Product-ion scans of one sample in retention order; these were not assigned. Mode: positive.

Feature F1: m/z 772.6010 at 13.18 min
59.053 [655], 138.062 [862], 175.001 [655], 236.122 [897], 396.072 [689], 512.401 [689], 612.495 [655], 612.549 [621], 684.742 [828], 699.462 [621], 732.952 [1000]

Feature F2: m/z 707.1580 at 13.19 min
186.130 [484], 203.063 [312], 217.075 [281], 289.153 [281], 342.001 [312], 358.079 [312], 438.343 [328], 444.048 [312], 497.361 [359], 538.356 [531], 552.329 [406], 587.412 [281], 607.376 [359], 607.403 [1000], 616.404 [312], 616.435 [438], 661.396 [656], 663.459 [656], 667.392 [297]

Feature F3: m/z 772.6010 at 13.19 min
153.052 [39], 184.072 [37], 236.123 [39], 245.036 [53], 389.043 [39], 437.230 [37], 440.964 [39], 542.105 [53], 607.408 [43], 632.580 [35], 686.448 [61], 688.079 [37], 749.997 [89], 772.611 [1000]

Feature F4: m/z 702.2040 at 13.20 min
149.049 [45], 167.063 [55], 221.099 [26], 223.062 [305], 242.824 [120], 265.166 [53], 266.989 [27], 267.002 [36], 281.053 [429], 282.046 [78], 297.089 [201], 298.080 [62], 298.093 [39], 341.020 [304], 342.018 [112], 355.067 [919], 355.083 [450], 356.071 [248], 356.089 [86], 357.071 [72], 370.930 [32], 371.103 [1000], 372.098 [83], 372.113 [130], 372.417 [28], 429.091 [895], 430.081 [234], 430.105 [106], 431.092 [83], 445.105 [41], 445.126 [148], 446.101 [71], 446.135 [28], 446.149 [36], 447.121 [26], 675.365 [28]

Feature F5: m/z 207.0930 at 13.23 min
65.041 [89], 66.036 [272], 83.062 [920], 83.071 [174], 84.044 [80], 85.047 [55], 97.048 [61], 97.952 [76], 97.959 [70], 98.970 [187], 107.058 [171], 116.052 [55], 123.092 [64], 124.078 [50], 124.088 [326], 125.067 [128], 148.089 [1000], 148.100 [150], 150.132 [73], 162.055 [83], 165.103 [55], 165.117 [242], 207.092 [55]

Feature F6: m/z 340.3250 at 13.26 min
83.086 [250], 95.083 [263], 102.095 [1000], 111.121 [250], 114.100 [342], 142.954 [316], 143.047 [316], 145.098 [276], 154.027 [237], 170.992 [290], 174.141 [408], 177.129 [250], 197.110 [237], 209.161 [276], 225.112 [329], 263.165 [618], 273.103 [329], 299.104 [237]

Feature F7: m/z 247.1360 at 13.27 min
83.063 [37], 101.948 [62], 107.087 [43], 124.086 [1000], 125.087 [107], 147.107 [39], 148.086 [207], 165.118 [39], 189.116 [39], 191.007 [94], 201.046 [37], 207.031 [72], 207.044 [103]

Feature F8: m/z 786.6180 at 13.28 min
195.010 [13], 250.139 [22], 317.172 [10], 369.212 [12], 390.205 [22], 479.448 [12], 489.005 [19], 531.358 [14], 544.390 [13], 563.379 [14], 632.330 [12], 659.405 [20], 706.251 [11], 709.687 [11], 740.617 [16], 741.593 [10], 748.492 [18], 768.693 [12], 769.778 [27], 769.838 [21], 777.793 [12], 786.624 [1000]

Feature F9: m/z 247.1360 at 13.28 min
77.039 [88], 83.062 [61], 91.056 [56], 107.051 [73], 107.062 [187], 124.088 [1000], 125.090 [58], 141.014 [58], 148.087 [123], 148.111 [85], 150.125 [91], 165.065 [64], 165.108 [58], 165.145 [73], 191.003 [58], 204.148 [58], 204.170 [56], 206.082 [53], 207.032 [132]

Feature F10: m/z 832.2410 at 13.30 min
133.087 [15], 147.069 [34], 147.075 [27], 207.029 [20], 219.131 [19], 221.087 [127], 221.103 [60], 281.054 [191], 295.096 [42], 295.107 [40], 295.122 [27], 313.118 [17], 341.023 [45], 342.031 [32], 355.072 [1000], 356.073 [280], 369.121 [48], 371.105 [17], 396.011 [16], 415.021 [15], 415.042 [43], 416.039 [24], 429.083 [48], 429.102 [15], 430.101 [16], 430.115 [29], 503.113 [244], 562.253 [15], 577.117 [44], 578.130 [15], 579.128 [17], 579.834 [17], 620.091 [18], 816.226 [34], 816.799 [19], 832.235 [211]

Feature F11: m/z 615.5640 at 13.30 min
177.112 [960], 185.114 [800], 209.080 [840], 283.186 [1000], 471.913 [720], 553.320 [800], 575.070 [960], 577.741 [840]

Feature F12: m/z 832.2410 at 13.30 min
147.056 [19], 147.067 [57], 207.023 [33], 221.074 [21], 221.085 [120], 221.099 [86], 222.080 [21], 281.052 [503], 281.067 [79], 283.057 [27], 295.100 [46], 296.102 [39], 342.011 [23], 355.039 [21], 355.071 [1000], 356.074 [387], 369.118 [37], 369.134 [43], 397.084 [19], 400.988 [35], 415.038 [58], 422.136 [27], 429.073 [33], 429.090 [78], 434.442 [32], 464.072 [33], 503.092 [28], 503.112 [158], 504.109 [40], 533.421 [69], 577.146 [90], 578.135 [77], 594.171 [20], 663.731 [26], 793.428 [36], 832.244 [229]

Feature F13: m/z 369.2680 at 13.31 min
105.069 [382], 105.075 [382], 109.027 [364], 121.069 [782], 131.083 [327], 137.060 [1000], 137.122 [509], 151.107 [364], 165.059 [436], 171.089 [382], 177.089 [346], 185.076 [327], 195.100 [346], 211.131 [455], 219.217 [673], 237.066 [364], 267.000 [382], 281.177 [800], 299.168 [327], 323.188 [346], 324.300 [346], 352.225 [327], 369.268 [327]

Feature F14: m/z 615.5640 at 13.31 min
151.073 [614], 264.271 [568], 287.162 [614], 293.208 [409], 305.166 [455], 325.316 [659], 337.202 [932], 436.795 [409], 447.905 [455], 458.055 [1000], 556.332 [682], 570.836 [591], 575.346 [455], 600.014 [750]

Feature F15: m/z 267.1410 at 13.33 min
74.098 [56], 80.974 [67], 95.082 [45], 98.981 [316], 98.987 [1000], 109.107 [109], 144.098 [42], 150.072 [40], 161.113 [62], 166.128 [185], 168.142 [56]

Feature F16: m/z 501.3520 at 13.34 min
167.049 [124], 277.159 [72], 277.171 [108], 295.172 [729], 367.223 [100], 377.947 [152], 379.802 [76], 445.281 [88], 446.396 [88], 461.192 [72], 461.383 [72], 501.355 [1000]

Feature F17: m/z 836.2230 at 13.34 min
172.091 [494], 221.082 [207], 221.095 [506], 283.051 [425], 299.095 [207], 357.069 [1000], 358.069 [552], 359.071 [264], 403.987 [218], 416.026 [218], 419.053 [218], 430.082 [207], 432.096 [207], 433.086 [310], 505.137 [276], 506.117 [253], 519.612 [586], 533.331 [207], 537.503 [379], 593.222 [253], 647.394 [230], 656.515 [207], 685.537 [345], 712.446 [299], 751.488 [276], 808.556 [230], 819.603 [322], 836.226 [483]

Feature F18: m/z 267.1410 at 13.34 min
69.045 [41], 80.975 [216], 98.985 [1000], 98.991 [283], 119.086 [30], 158.096 [30], 169.102 [30], 224.151 [36], 251.154 [30]

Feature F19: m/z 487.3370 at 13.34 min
133.084 [1000], 272.706 [800], 354.166 [720], 428.928 [760], 442.463 [1000], 447.277 [920], 450.048 [1000]

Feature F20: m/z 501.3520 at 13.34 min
119.091 [595], 134.074 [180], 135.084 [189], 167.052 [361], 247.031 [207], 277.160 [225], 277.171 [189], 295.169 [1000], 295.189 [721], 319.206 [198], 349.110 [180], 359.095 [189], 379.799 [198], 398.050 [180], 417.124 [234], 427.200 [243], 483.417 [324]

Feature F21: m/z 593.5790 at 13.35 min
119.086 [42], 177.032 [46], 218.977 [37], 226.012 [62], 233.144 [35], 258.221 [35], 267.212 [46], 309.318 [255], 309.335 [184], 310.316 [1000], 310.351 [48], 311.316 [173], 312.318 [65], 327.335 [702], 328.317 [34], 328.345 [161], 328.365 [90], 355.066 [37], 372.874 [35], 530.489 [34], 592.073 [51]

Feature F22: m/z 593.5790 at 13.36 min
138.094 [41], 213.123 [50], 257.226 [66], 260.250 [43], 283.285 [61], 309.328 [833], 310.307 [1000], 310.329 [321], 311.315 [144], 327.339 [810], 328.327 [64], 328.338 [149], 328.354 [148], 357.257 [61], 363.262 [41], 427.226 [48], 432.028 [41], 516.477 [61], 539.435 [68], 549.378 [57], 551.302 [43], 553.541 [41], 558.486 [48], 577.256 [87]

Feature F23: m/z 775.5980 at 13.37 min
225.108 [30], 319.262 [27], 369.375 [34], 397.658 [37], 421.246 [36], 429.079 [27], 429.096 [27], 517.425 [36], 519.356 [30], 605.524 [27], 694.949 [36], 707.659 [31], 728.544 [49], 775.606 [1000]

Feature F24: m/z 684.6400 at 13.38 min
147.064 [48], 148.064 [58], 190.980 [69], 219.128 [141], 226.137 [50], 262.100 [109], 264.275 [74], 265.256 [117], 266.258 [56], 282.279 [69], 282.291 [66], 283.286 [80], 300.287 [56], 349.237 [74], 366.358 [82], 367.978 [72], 384.335 [48], 426.404 [48], 430.086 [58], 457.406 [64], 468.055 [48], 524.475 [53], 528.527 [61], 576.445 [48], 616.966 [154], 619.601 [48], 666.637 [1000], 666.665 [247], 667.648 [817], 668.533 [48], 668.659 [149]

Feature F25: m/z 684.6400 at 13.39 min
133.003 [45], 161.126 [82], 177.112 [50], 191.143 [45], 226.114 [45], 264.270 [139], 267.302 [154], 282.274 [171], 282.287 [45], 291.998 [47], 381.095 [50], 384.390 [50], 400.884 [47], 432.269 [45], 456.404 [45], 496.394 [57], 524.493 [47], 613.443 [72], 630.607 [52], 631.628 [69], 648.627 [176], 648.650 [57], 650.654 [131], 666.639 [1000], 666.676 [72], 667.636 [536], 684.638 [159]

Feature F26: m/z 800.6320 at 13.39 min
278.164 [27], 298.196 [30], 380.749 [56], 399.139 [30], 635.537 [24], 677.050 [28], 756.417 [27], 760.001 [25], 765.673 [25], 800.634 [1000]

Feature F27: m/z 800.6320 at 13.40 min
137.095 [54], 221.090 [26], 332.144 [96], 348.283 [31], 442.298 [32], 450.923 [34], 544.398 [26], 555.124 [49], 570.387 [29], 572.453 [29], 581.468 [28], 635.558 [31], 727.559 [35], 741.191 [29], 755.585 [28], 756.632 [28], 800.640 [1000]

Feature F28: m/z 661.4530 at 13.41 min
357.150 [151], 375.124 [176], 460.278 [160], 489.332 [176], 489.371 [1000], 595.779 [168], 604.229 [185], 620.422 [244], 649.620 [252]

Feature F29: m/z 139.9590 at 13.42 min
58.027 [63], 62.959 [47], 72.088 [76], 80.968 [183], 80.973 [253], 80.981 [222], 94.067 [73], 98.983 [223], 100.075 [1000], 100.083 [749], 101.088 [253], 115.054 [91]

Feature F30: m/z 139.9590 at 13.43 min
55.054 [39], 58.029 [76], 62.963 [43], 69.035 [45], 80.972 [115], 80.978 [281], 95.071 [41], 98.070 [72], 98.983 [150], 98.989 [88], 100.077 [1000], 100.082 [462], 115.057 [78], 122.031 [41]

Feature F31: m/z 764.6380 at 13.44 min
128.069 [58], 159.143 [51], 182.169 [48], 210.152 [468], 224.160 [46], 281.256 [96], 313.279 [106], 322.286 [67], 491.459 [140], 494.387 [48], 495.448 [51], 508.400 [159], 508.416 [96], 509.411 [94], 522.406 [149], 523.419 [67], 524.439 [58], 526.408 [43], 536.428 [91], 537.447 [43], 537.490 [1000], 538.491 [367], 538.516 [71], 546.089 [70], 551.508 [79], 606.357 [62], 630.904 [94], 694.586 [67], 701.614 [89], 723.419 [48], 734.544 [176], 746.756 [51]

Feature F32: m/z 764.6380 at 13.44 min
100.078 [52], 128.081 [65], 164.012 [58], 210.143 [141], 210.153 [449], 211.148 [177], 266.121 [65], 313.278 [210], 369.368 [41], 389.336 [39], 405.048 [65], 467.028 [39], 467.364 [39], 508.405 [405], 522.412 [168], 522.432 [244], 523.425 [43], 523.471 [39], 526.422 [156], 527.443 [45], 537.452 [54], 537.490 [1000], 537.508 [201], 538.491 [327], 538.520 [71], 541.423 [39], 542.425 [54], 592.360 [65], 681.568 [158], 700.645 [65], 733.454 [39], 764.634 [173]

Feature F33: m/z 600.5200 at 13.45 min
178.114 [513], 243.081 [462], 303.199 [462], 321.150 [564], 343.230 [538], 351.182 [462], 355.140 [795], 415.246 [975], 461.279 [487], 519.949 [487], 555.363 [1000], 599.020 [487]

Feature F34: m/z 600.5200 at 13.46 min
89.067 [339], 133.084 [446], 134.087 [385], 177.110 [369], 177.121 [1000], 236.169 [400], 335.190 [277], 343.087 [339], 371.228 [600], 372.159 [277], 397.255 [339], 415.251 [746], 435.746 [323], 494.315 [323], 547.658 [277], 559.555 [277], 583.498 [461]

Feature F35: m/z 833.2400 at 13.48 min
147.062 [52], 147.073 [37], 221.081 [182], 221.096 [58], 222.087 [163], 222.095 [60], 281.049 [175], 281.062 [228], 282.053 [118], 282.070 [59], 295.099 [48], 295.113 [68], 341.013 [60], 342.023 [121], 355.072 [1000], 356.045 [30], 356.074 [700], 357.065 [210], 384.473 [31], 416.052 [60], 416.421 [51], 417.032 [34], 429.078 [95], 429.095 [75], 430.079 [49], 430.095 [56], 431.083 [52], 491.049 [35], 503.102 [80], 503.120 [56], 504.093 [34], 504.118 [155], 505.105 [84], 751.972 [33], 769.035 [42], 833.246 [408]

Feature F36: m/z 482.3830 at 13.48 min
89.060 [212], 95.087 [35], 99.082 [33], 106.069 [32], 133.088 [86], 148.120 [46], 151.101 [53], 177.116 [172], 189.019 [46], 226.215 [42], 255.251 [37], 256.262 [40], 277.965 [40], 282.299 [42], 283.173 [35], 283.186 [35], 283.282 [82], 300.318 [35], 315.155 [47], 315.165 [37], 351.160 [33], 441.261 [56], 441.293 [678], 441.307 [1000], 442.236 [54], 442.296 [230], 442.308 [647]

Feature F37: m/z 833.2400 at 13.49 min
147.069 [53], 148.074 [54], 206.027 [42], 208.023 [30], 208.032 [29], 221.085 [108], 222.083 [79], 223.080 [32], 233.174 [47], 248.077 [30], 252.192 [30], 281.051 [289], 281.062 [224], 282.054 [84], 282.066 [70], 283.041 [36], 341.014 [100], 341.032 [48], 355.070 [1000], 356.070 [761], 357.058 [70], 357.075 [195], 358.061 [32], 381.360 [37], 429.087 [158], 429.101 [56], 430.081 [59], 431.087 [51], 448.195 [54], 503.107 [143], 504.091 [32], 504.105 [82], 578.130 [102], 579.136 [52], 727.689 [36], 833.243 [325]

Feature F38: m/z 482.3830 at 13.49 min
89.057 [19], 89.063 [72], 128.155 [16], 133.087 [119], 183.176 [18], 190.081 [17], 195.118 [17], 195.131 [28], 226.146 [20], 226.211 [17], 283.185 [98], 283.283 [26], 299.303 [21], 315.152 [16], 315.171 [16], 316.168 [17], 321.159 [21], 362.132 [28], 396.374 [17], 441.301 [1000], 442.301 [298]

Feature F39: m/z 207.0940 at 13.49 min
66.034 [126], 83.063 [1000], 84.042 [151], 98.963 [123], 109.013 [63], 109.066 [79], 109.072 [78], 123.051 [54], 124.064 [78], 124.087 [841], 124.973 [57], 125.093 [75], 148.084 [503], 148.094 [449], 148.116 [63], 149.074 [57], 149.093 [190], 163.082 [133], 165.114 [158], 166.095 [54], 189.021 [65], 189.028 [63]

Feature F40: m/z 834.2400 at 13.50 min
147.076 [186], 221.078 [98], 221.096 [92], 233.159 [77], 281.038 [55], 281.050 [98], 281.062 [74], 282.060 [161], 283.042 [63], 295.111 [55], 297.105 [66], 311.276 [55], 341.030 [98], 355.072 [1000], 356.044 [53], 356.076 [450], 357.070 [943], 358.066 [132], 369.119 [58], 371.106 [103], 404.189 [79], 415.028 [90], 416.037 [55], 417.040 [190], 429.087 [100], 430.101 [87], 431.088 [179], 431.109 [113], 447.127 [66], 493.057 [87], 503.085 [66], 504.107 [61], 505.099 [251], 577.142 [66], 579.130 [100], 683.639 [55]

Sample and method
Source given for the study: cover crops
Preparation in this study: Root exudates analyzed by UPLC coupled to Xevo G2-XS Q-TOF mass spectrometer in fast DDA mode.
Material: root exudate
Project: CoverCrop RootExudates LCMS/MS DDA
Repository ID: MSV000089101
